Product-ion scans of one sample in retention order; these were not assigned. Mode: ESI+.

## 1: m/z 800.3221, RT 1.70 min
m/z | rel. int.
---: | ---:
280.0971 | 999
540.2123 | 247
540.7139 | 174
345.0753 | 92
410.1548 | 84
541.2123 | 80
281.0994 | 75
363.0859 | 61
410.6554 | 38
605.1910 | 34
541.7157 | 28
261.1219 | 24
283.1076 | 24

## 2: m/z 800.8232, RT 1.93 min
m/z | rel. int.
---: | ---:
280.0965 | 999
540.2134 | 231
540.7129 | 136
410.1549 | 97
281.0998 | 67
410.6559 | 48
541.2137 | 47
283.1053 | 46
261.1246 | 22
282.0921 | 19
345.0764 | 18
541.7155 | 16
670.2732 | 14
411.1576 | 13

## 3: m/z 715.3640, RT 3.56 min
m/z | rel. int.
---: | ---:
313.1059 | 999
295.0960 | 758
505.2308 | 625
331.1176 | 566
523.2415 | 196
314.1086 | 156
506.2336 | 144
296.1004 | 122
332.1199 | 93
285.1118 | 64
84.9596 | 58
267.1012 | 52

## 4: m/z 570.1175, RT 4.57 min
m/z | rel. int.
---: | ---:
245.1277 | 999
277.9973 | 721
232.9758 | 688
260.9707 | 281
204.9807 | 183
213.9745 | 157
246.1316 | 138
279.9927 | 82
120.0804 | 79
234.9718 | 72
278.9981 | 70
329.0823 | 60
231.0016 | 58
233.9784 | 53
184.9718 | 45
217.1337 | 41
70.0646 | 40

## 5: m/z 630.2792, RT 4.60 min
m/z | rel. int.
---: | ---:
264.1019 | 999
386.1623 | 287
386.6632 | 167
265.1038 | 75
347.1054 | 57
387.1661 | 43
245.1291 | 35
266.0978 | 26
508.2206 | 24

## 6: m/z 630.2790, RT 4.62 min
m/z | rel. int.
---: | ---:
264.1018 | 999
386.1623 | 234
386.6628 | 114
265.1049 | 58
347.1075 | 56
245.1290 | 40
387.1638 | 31

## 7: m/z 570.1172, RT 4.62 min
m/z | rel. int.
---: | ---:
245.1281 | 999
277.9966 | 681
232.9749 | 542
260.9707 | 241
204.9808 | 184
246.1320 | 135
213.9758 | 121
120.0801 | 93
231.0018 | 86
233.9781 | 76
278.9996 | 74
279.9941 | 68
184.9714 | 54
217.1321 | 52
234.9690 | 44
130.0640 | 43
70.0650 | 37

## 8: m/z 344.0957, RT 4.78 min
m/z | rel. int.
---: | ---:
344.0979 | 999
139.0834 | 257
335.0927 | 182
196.0921 | 121
140.1438 | 113
182.0387 | 89
191.0443 | 85

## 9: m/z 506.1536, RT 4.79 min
m/z | rel. int.
---: | ---:
344.0977 | 999
345.0957 | 303
307.1133 | 194
195.0611 | 124
229.1546 | 120
240.0863 | 109
279.0667 | 90
335.0928 | 86
363.0707 | 63
345.0616 | 57
320.0861 | 51
191.0444 | 48
270.0608 | 42

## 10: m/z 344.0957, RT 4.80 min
m/z | rel. int.
---: | ---:
344.0977 | 999
139.0830 | 218
335.0919 | 203
106.9980 | 140
191.0430 | 112
195.0635 | 97
140.1431 | 95
307.1144 | 74
196.0937 | 71
147.0581 | 66
182.0405 | 61
279.0659 | 59
157.0412 | 58
142.0842 | 46

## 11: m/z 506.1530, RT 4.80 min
m/z | rel. int.
---: | ---:
344.0966 | 999
345.0966 | 197
307.1142 | 170
279.0668 | 125
195.0607 | 104
240.0874 | 104
335.0920 | 89
363.0722 | 62
183.0906 | 56
229.1543 | 56
333.0598 | 49
261.0045 | 43
345.0587 | 41
270.0596 | 40
214.0340 | 31
220.1178 | 31

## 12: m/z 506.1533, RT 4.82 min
m/z | rel. int.
---: | ---:
344.0982 | 999
345.0974 | 254
307.1144 | 183
279.0666 | 114
240.0867 | 101
195.0616 | 90
229.1545 | 75
335.0930 | 71
261.0044 | 64
270.0609 | 57
231.0809 | 45
320.0882 | 43
363.0713 | 42
333.0606 | 41
345.0609 | 41
506.1569 | 40
220.1193 | 32

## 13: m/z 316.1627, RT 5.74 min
m/z | rel. int.
---: | ---:
271.0019 | 999
237.0139 | 511
238.0215 | 380
298.9967 | 226
205.0430 | 216
299.9806 | 197
224.0067 | 196
256.9619 | 187
271.9875 | 171
222.9981 | 165
225.0130 | 109
195.0035 | 101
316.1647 | 91
239.0229 | 67
227.0296 | 61
171.0905 | 52
70.0652 | 51
182.0825 | 50
226.0218 | 49
255.9788 | 47
210.0032 | 44
158.0591 | 43
298.1551 | 41
272.9970 | 41
179.0275 | 41
130.0649 | 37
175.0850 | 34
209.0193 | 33

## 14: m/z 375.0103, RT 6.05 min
m/z | rel. int.
---: | ---:
375.0137 | 999
238.9528 | 324
329.0095 | 312
357.0027 | 297
255.9913 | 266
224.9911 | 233
253.9759 | 197
225.9986 | 188
281.9716 | 184
239.9577 | 175
256.9619 | 139
223.9836 | 138
358.0098 | 135
240.9694 | 117
211.0114 | 100
271.9863 | 96
254.9837 | 88
223.0108 | 85
296.9813 | 72
255.9592 | 71
225.9438 | 59
130.0633 | 48

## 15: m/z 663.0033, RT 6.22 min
m/z | rel. int.
---: | ---:
332.0078 | 999
286.0021 | 825
313.9977 | 274
333.0101 | 127
334.0055 | 124
287.0038 | 118
287.9988 | 92
243.9919 | 86
130.0654 | 38
284.0053 | 37
315.0000 | 36
334.1544 | 34
285.0128 | 30
271.9861 | 27

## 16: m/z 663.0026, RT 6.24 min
m/z | rel. int.
---: | ---:
332.0072 | 999
286.0018 | 857
313.9964 | 238
333.0098 | 145
334.0042 | 116
287.0046 | 110
287.9983 | 103
243.9922 | 69
130.0640 | 52
334.1559 | 36
315.0010 | 35
285.0114 | 34
284.0044 | 31
315.9919 | 28

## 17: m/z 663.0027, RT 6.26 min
m/z | rel. int.
---: | ---:
332.0076 | 999
286.0022 | 843
313.9980 | 234
333.0109 | 143
287.0058 | 128
334.0038 | 119
287.9988 | 92
243.9919 | 89
130.0650 | 58
334.1551 | 42
315.0013 | 38
284.0032 | 28
267.0013 | 24

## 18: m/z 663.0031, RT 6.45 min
m/z | rel. int.
---: | ---:
332.0081 | 999
286.0024 | 989
313.9975 | 448
333.0114 | 145
287.0059 | 128
243.9915 | 125
334.0053 | 112
287.9992 | 105
130.0649 | 68
314.9998 | 64
271.9872 | 45
284.0039 | 44
315.9938 | 44
334.1552 | 43
285.0121 | 38
267.0009 | 28
252.0156 | 26
237.9990 | 18
270.9789 | 17
258.0073 | 15
244.9942 | 14
239.0064 | 14
245.9871 | 11
335.9867 | 11

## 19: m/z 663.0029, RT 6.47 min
m/z | rel. int.
---: | ---:
286.0026 | 999
332.0078 | 899
313.9976 | 162
333.0111 | 141
287.0052 | 140
287.9990 | 110
334.0046 | 99
243.9923 | 97
130.0652 | 65
334.1547 | 42
314.9999 | 24
285.0126 | 21
237.9988 | 18
315.9948 | 17
239.0065 | 16
284.0065 | 15
335.9866 | 15
271.9860 | 13
267.0020 | 13
258.0082 | 13
245.9887 | 12

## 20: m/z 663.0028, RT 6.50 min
m/z | rel. int.
---: | ---:
332.0076 | 999
286.0020 | 879
333.0103 | 147
287.0047 | 128
334.0051 | 103
287.9984 | 94
243.9915 | 86
313.9977 | 76
130.0645 | 50
334.1553 | 31
285.0120 | 24
237.9994 | 19
239.0050 | 16
284.0037 | 14
258.0075 | 13
244.9940 | 12
335.9852 | 12
267.0034 | 11
315.0009 | 11

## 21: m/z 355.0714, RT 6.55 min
m/z | rel. int.
---: | ---:
238.0173 | 999
220.0070 | 485
192.0117 | 431
164.0166 | 126
355.0720 | 90
239.0201 | 88
221.0106 | 59
193.0159 | 52
240.0137 | 48

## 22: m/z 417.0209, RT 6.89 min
m/z | rel. int.
---: | ---:
267.9913 | 999
417.0234 | 941
295.9873 | 404
252.9682 | 382
371.0173 | 248
235.0117 | 235
268.9938 | 172
313.9982 | 144
399.0134 | 135
261.9984 | 123
224.0193 | 102
269.9877 | 98
220.9966 | 96
263.0045 | 93
204.0481 | 86
296.9919 | 82
234.0042 | 75
219.9889 | 71
323.9789 | 69
253.9716 | 66
239.9955 | 64
222.0029 | 63
223.0107 | 55

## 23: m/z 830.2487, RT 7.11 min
m/z | rel. int.
---: | ---:
255.1126 | 999
283.1078 | 470
511.2542 | 411
229.1544 | 228
227.1176 | 201
301.9972 | 165
256.1154 | 163
380.1598 | 137
255.9922 | 127
512.2581 | 122
284.1121 | 94
283.9863 | 46

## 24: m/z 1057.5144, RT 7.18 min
m/z | rel. int.
---: | ---:
255.1126 | 999
283.1075 | 710
511.2542 | 583
229.1544 | 266
380.1603 | 182
512.2574 | 165
256.1160 | 156
284.1106 | 117
227.1179 | 109
529.2654 | 49
381.1628 | 38
513.2609 | 29
493.2448 | 25
230.1578 | 24
228.1206 | 14
285.1129 | 13
530.2706 | 13
183.1492 | 10
257.1182 | 10

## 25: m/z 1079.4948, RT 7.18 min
m/z | rel. int.
---: | ---:
551.2473 | 999
1079.5028 | 321
552.2516 | 269
533.2366 | 137
251.1368 | 47
553.2535 | 46
255.1126 | 41
534.2377 | 34
283.1073 | 27
438.1635 | 24
511.2535 | 17
567.2148 | 16
420.1523 | 14
229.1540 | 13
812.8689 | 12

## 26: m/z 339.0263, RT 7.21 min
m/z | rel. int.
---: | ---:
339.0287 | 999
277.0097 | 514
308.9814 | 317
276.0009 | 302
274.9938 | 283
291.0249 | 238
324.0059 | 212
292.0325 | 197
259.0532 | 182
213.0656 | 91
278.0118 | 89
245.0376 | 85
249.0147 | 78
243.0217 | 54
309.9847 | 53
246.9984 | 52
244.0294 | 52
248.0054 | 50
325.0089 | 37
310.9803 | 36
289.9264 | 33
257.0374 | 32
262.9929 | 29
258.0458 | 29
336.9880 | 27
279.0055 | 27
225.0656 | 23
231.0204 | 22

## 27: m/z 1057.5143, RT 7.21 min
m/z | rel. int.
---: | ---:
255.1126 | 999
283.1074 | 721
511.2546 | 515
229.1544 | 281
380.1610 | 172
256.1160 | 172
512.2573 | 153
227.1177 | 115
284.1109 | 111
529.2635 | 47
230.1588 | 34
381.1644 | 34
513.2603 | 26
493.2416 | 25
530.2673 | 19
228.1204 | 13
257.1183 | 13
183.1497 | 12

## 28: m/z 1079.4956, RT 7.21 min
m/z | rel. int.
---: | ---:
551.2471 | 999
1079.5022 | 326
552.2496 | 260
533.2366 | 108
251.1363 | 49
553.2542 | 48
534.2410 | 34
438.1631 | 23
420.1523 | 16
255.1123 | 16
283.1076 | 13

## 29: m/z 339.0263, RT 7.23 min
m/z | rel. int.
---: | ---:
339.0288 | 999
277.0094 | 352
308.9812 | 220
276.0010 | 196
324.0050 | 163
274.9937 | 158
291.0259 | 140
292.0316 | 123
259.0532 | 120
213.0650 | 80
278.0116 | 62
245.0376 | 57
243.0211 | 45
249.0134 | 41
244.0297 | 38
246.9980 | 35
309.9823 | 33
326.0006 | 30
248.0051 | 27
325.0087 | 25
320.1823 | 24
310.9767 | 23
257.0376 | 21

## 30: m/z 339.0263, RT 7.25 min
m/z | rel. int.
---: | ---:
339.0279 | 999
277.0090 | 511
308.9818 | 322
274.9940 | 292
276.0006 | 270
324.0046 | 227
291.0251 | 221
259.0525 | 179
292.0320 | 164
213.0656 | 101
249.0143 | 92
244.0291 | 85
245.0384 | 77
243.0222 | 69
278.0105 | 68
309.9823 | 49
262.9947 | 47
246.9975 | 43
279.0067 | 43
310.9785 | 35
325.0084 | 33
260.0571 | 33
257.0366 | 32
216.0341 | 29
320.1808 | 29
95.0232 | 24

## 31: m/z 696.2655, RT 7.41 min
m/z | rel. int.
---: | ---:
229.1545 | 999
293.0586 | 247
70.0648 | 141
230.1577 | 126
696.2723 | 67
294.0617 | 36
321.0547 | 28
183.1495 | 27

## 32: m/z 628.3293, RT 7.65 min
m/z | rel. int.
---: | ---:
255.1122 | 999
283.1068 | 541
227.1173 | 523
380.1588 | 325
493.2430 | 241
211.0854 | 209
256.1154 | 188
610.3201 | 132
183.1487 | 124
284.1109 | 123
211.1443 | 76
228.1184 | 60
274.1267 | 56
328.2217 | 54
70.0645 | 49

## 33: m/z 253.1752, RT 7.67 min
m/z | rel. int.
---: | ---:
253.1768 | 999
207.1122 | 216
181.0752 | 113
209.0699 | 78
139.0498 | 72
207.0121 | 70
94.0285 | 57
112.0386 | 55
237.0659 | 55
227.0821 | 55

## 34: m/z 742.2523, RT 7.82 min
m/z | rel. int.
---: | ---:
229.1547 | 999
339.0470 | 276
70.0649 | 142
230.1583 | 141
742.2583 | 101
183.1492 | 59
340.0485 | 48
367.0448 | 33

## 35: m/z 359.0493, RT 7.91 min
m/z | rel. int.
---: | ---:
120.0443 | 999
359.0518 | 686
286.9564 | 107
92.0498 | 105
331.0576 | 69
341.0421 | 62
119.0359 | 58
121.0473 | 55
282.1506 | 49

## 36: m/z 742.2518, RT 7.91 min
m/z | rel. int.
---: | ---:
229.1546 | 999
339.0468 | 272
70.0649 | 166
230.1577 | 124
742.2557 | 110
183.1492 | 47
340.0494 | 46
724.2426 | 22
367.0420 | 21
341.0439 | 18

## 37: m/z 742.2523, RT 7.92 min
m/z | rel. int.
---: | ---:
229.1544 | 999
339.0467 | 269
70.0648 | 179
230.1573 | 124
742.2581 | 100
183.1497 | 45
340.0509 | 45
367.0415 | 35
341.0454 | 21
724.2408 | 18

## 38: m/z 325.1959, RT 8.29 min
m/z | rel. int.
---: | ---:
263.0819 | 999
323.1027 | 529
264.0848 | 381
206.0834 | 331
291.0761 | 225
207.0889 | 190
309.0867 | 122
325.1969 | 114
292.0786 | 109
235.0854 | 107
205.0752 | 90
167.0604 | 74
281.0920 | 70
234.0779 | 65
217.0757 | 63
265.0869 | 63
185.0701 | 62
180.0790 | 57
195.0534 | 55
310.0911 | 50
208.0792 | 45
221.0707 | 23

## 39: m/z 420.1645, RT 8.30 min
m/z | rel. int.
---: | ---:
119.0487 | 999
231.1237 | 276
420.1658 | 273
175.0613 | 211
261.0777 | 203
120.0520 | 127
146.0344 | 112
164.0455 | 88
91.0540 | 86
118.0406 | 77
265.1068 | 75
136.0505 | 50
374.1607 | 48
283.1168 | 47
257.1028 | 43
129.0547 | 34

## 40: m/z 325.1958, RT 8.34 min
m/z | rel. int.
---: | ---:
263.0815 | 999
323.1024 | 470
264.0846 | 420
206.0837 | 323
325.1974 | 178
207.0896 | 167
309.0872 | 165
291.0750 | 164
235.0869 | 128
167.0597 | 121
290.9507 | 85
281.0909 | 81
310.0921 | 73
180.0803 | 69
292.0804 | 67
185.0700 | 65
195.0562 | 60
217.0766 | 56
205.0762 | 51
265.0862 | 47
234.0766 | 43

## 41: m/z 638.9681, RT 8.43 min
m/z | rel. int.
---: | ---:
319.9907 | 999
277.9800 | 382
321.9869 | 162
320.9928 | 135
262.9576 | 79
279.9758 | 59
278.9831 | 45
272.9944 | 21
304.9668 | 18
230.9829 | 17
276.9719 | 17

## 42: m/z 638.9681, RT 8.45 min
m/z | rel. int.
---: | ---:
319.9902 | 999
277.9801 | 401
320.9930 | 150
321.9858 | 127
262.9568 | 107
278.9822 | 50
279.9749 | 49
276.9720 | 21
272.9957 | 18
264.9521 | 16
230.9844 | 15

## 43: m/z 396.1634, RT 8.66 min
m/z | rel. int.
---: | ---:
222.0580 | 999
255.0794 | 729
377.1524 | 708
170.0268 | 493
208.0415 | 306
194.0264 | 250
207.0345 | 244
238.0771 | 243
378.1565 | 220
141.0909 | 217
223.0588 | 149
256.0832 | 122
142.0316 | 106
221.0746 | 80
195.0331 | 71
237.0703 | 59
396.1674 | 59
119.0491 | 52
220.0419 | 52
190.0719 | 38

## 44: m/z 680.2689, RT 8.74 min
m/z | rel. int.
---: | ---:
229.1543 | 999
277.0634 | 392
230.1568 | 150
70.0647 | 131
305.0589 | 66
680.2725 | 63
278.0665 | 55
183.1487 | 25

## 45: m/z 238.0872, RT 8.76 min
m/z | rel. int.
---: | ---:
238.0894 | 999
180.0110 | 409
195.0345 | 382
223.0650 | 234
181.0179 | 156
196.0416 | 107
152.0161 | 49

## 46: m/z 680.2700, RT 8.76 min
m/z | rel. int.
---: | ---:
229.1543 | 999
277.0636 | 377
230.1573 | 137
70.0648 | 132
305.0586 | 70
680.2695 | 67
278.0665 | 54
183.1487 | 40
549.1807 | 22

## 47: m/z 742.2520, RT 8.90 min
m/z | rel. int.
---: | ---:
339.0471 | 999
229.1543 | 854
514.1093 | 197
340.0494 | 163
230.1583 | 127
486.1142 | 126
742.2565 | 118
70.0644 | 113
425.1571 | 66
367.0417 | 61
515.1125 | 54
341.0414 | 52
183.1501 | 40
273.1341 | 33

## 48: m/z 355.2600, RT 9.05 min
m/z | rel. int.
---: | ---:
355.2621 | 999
107.0848 | 132
145.1005 | 127
119.0849 | 119
105.0689 | 115
213.1633 | 111
133.0997 | 108
147.1157 | 105
159.1154 | 103
95.0849 | 79
93.0693 | 76
116.0692 | 67
157.0999 | 65
131.0849 | 65
158.0908 | 65
199.1477 | 63
121.1007 | 59
254.2017 | 56
183.1169 | 55
185.1311 | 53
171.1170 | 52
81.0693 | 52
91.0537 | 51
70.0646 | 51
173.1327 | 50
135.1178 | 48
161.1321 | 46
247.1683 | 44

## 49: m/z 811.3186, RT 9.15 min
m/z | rel. int.
---: | ---:
409.1617 | 999
425.1524 | 411
410.1654 | 235
426.1524 | 107
425.9948 | 43
411.1692 | 36
427.1396 | 25
427.1963 | 22
105.0697 | 18
119.0483 | 15
422.1464 | 14
121.0644 | 11

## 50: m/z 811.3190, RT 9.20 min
m/z | rel. int.
---: | ---:
409.1614 | 999
425.1541 | 349
410.1653 | 227
426.1575 | 75
411.1678 | 31
119.0485 | 30
105.0696 | 22

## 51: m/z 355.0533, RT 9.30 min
m/z | rel. int.
---: | ---:
355.0567 | 999
307.0533 | 383
322.0230 | 196
337.0468 | 160
321.0164 | 134
289.0420 | 88
209.0708 | 73
325.0095 | 71
308.0578 | 64
323.0231 | 58
280.2268 | 52
322.2375 | 52
227.0805 | 42

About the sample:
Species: Burkholderia
Instrument: impact
Run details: time: 48 h; strain: Burkholderia cenocepacia J2315 hmgA variant; extract: ethyl acetate; genotype: hmgA variant; medium: LB
Study: Burkholderia trimethoprim LB
